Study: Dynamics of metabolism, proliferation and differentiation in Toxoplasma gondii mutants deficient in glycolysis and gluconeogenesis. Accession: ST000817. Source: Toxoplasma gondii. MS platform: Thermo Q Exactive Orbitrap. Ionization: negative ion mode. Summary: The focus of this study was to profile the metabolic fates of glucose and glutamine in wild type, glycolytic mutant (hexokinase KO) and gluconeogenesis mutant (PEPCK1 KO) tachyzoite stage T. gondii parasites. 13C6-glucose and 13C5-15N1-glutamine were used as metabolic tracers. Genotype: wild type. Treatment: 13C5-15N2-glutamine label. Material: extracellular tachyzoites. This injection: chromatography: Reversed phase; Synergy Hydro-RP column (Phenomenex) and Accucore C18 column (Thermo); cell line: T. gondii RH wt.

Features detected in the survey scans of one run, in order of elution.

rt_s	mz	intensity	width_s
1020	337.185	4.4e4	9
1020	393.172	2.5e5	34
1020	266.804	4.5e4	2
1020	335.902	3.7e4	7
1020	167.070	3.7e4	5
1020	258.150	8.3e4	5
1020	129.018	8.0e4	3
1020	593.349	5.4e4	6
1020	325.872	3.6e4	2
1020	251.202	3.5e4	5
1020	255.160	4.3e4	2
1021	344.980	7.7e4	102
1021	225.061	3.7e4	3
1021	523.129	3.8e4	3
1021	107.024	3.5e4	3
1022	151.025	3.9e4	2
1022	295.175	3.6e4	4
1022	362.237	1.7e5	22
1022	132.922	1.1e5	5
1022	218.986	1.1e5	88
1022	533.199	8.5e4	13
1022	520.282	4.0e4	4
1022	953.540	3.6e4	2
1022	731.479	6.6e4	4
1022	351.158	3.5e4	5
1022	455.294	4.7e4	6
1023	446.209	3.6e4	8
1023	994.939	3.6e4	3
1023	257.212	5.4e4	7
1023	248.856	3.6e4	6
1024	317.841	4.0e4	7
1024	221.082	3.5e4	7
1024	250.153	3.1e5	5
1024	394.976	3.9e4	2
1024	204.077	1.2e5	144
1024	129.018	9.7e4	3
1024	363.241	4.9e4	8
1024	115.003	4.1e4	4
1024	201.802	3.4e4	3
1025	494.970	7.4e4	62
1025	296.890	5.1e4	3
1025	461.160	5.0e4	16
1025	328.981	3.5e4	9
1025	693.347	3.9e4	5
1026	295.228	9.6e4	9
1026	168.988	5.9e4	3
1026	451.131	3.8e4	20
1026	181.071	3.7e4	3
1026	135.019	3.4e4	2
1026	519.280	1.3e5	44
1026	146.965	4.6e4	5
1026	135.044	3.7e4	13
1026	327.180	2.9e5	32
1026	394.175	5.6e4	6
1026	724.948	4.9e4	8
1026	506.289	4.6e4	9
1026	441.102	3.8e4	6
1026	248.856	3.5e4	8
1027	187.061	5.3e4	6
1027	383.143	1.9e5	37
1027	566.329	1.5e5	73
1027	313.079	3.7e4	7
1027	162.019	3.6e4	2
1028	244.200	7.7e4	6
1028	210.936	3.6e4	6
1028	230.986	4.3e4	5
1028	569.329	3.7e4	8
1028	406.252	4.0e4	4
1028	658.266	3.6e4	7
1029	494.295	5.1e4	4
1029	168.989	7.2e4	7
1029	411.348	5.0e4	3
1029	564.322	3.5e4	10
1029	243.196	3.1e5	8
1030	438.300	4.2e4	5
1030	314.047	4.1e4	7
1030	463.303	1.2e5	18
1030	215.009	6.1e4	1
1030	221.081	3.4e4	3
1031	215.129	4.0e4	26
1031	444.973	6.7e4	5
1031	129.018	8.6e4	9
1031	455.294	4.9e4	3
1031	699.497	4.9e4	3
1031	327.254	4.9e4	5
1031	832.607	3.4e4	1
1032	138.859	6.6e4	47
1032	297.207	3.8e4	2
1032	146.965	3.4e4	3
1032	410.163	3.6e4	8
1032	167.034	3.4e4	3
1032	255.233	3.4e4	9
1032	134.048	4.9e4	2
1032	141.018	4.7e4	6
1032	158.900	3.4e4	2
1033	385.140	6.9e4	26
1033	151.025	4.1e4	2
1033	326.983	3.7e4	7
1033	108.006	3.6e4	5
1033	162.019	3.7e4	3
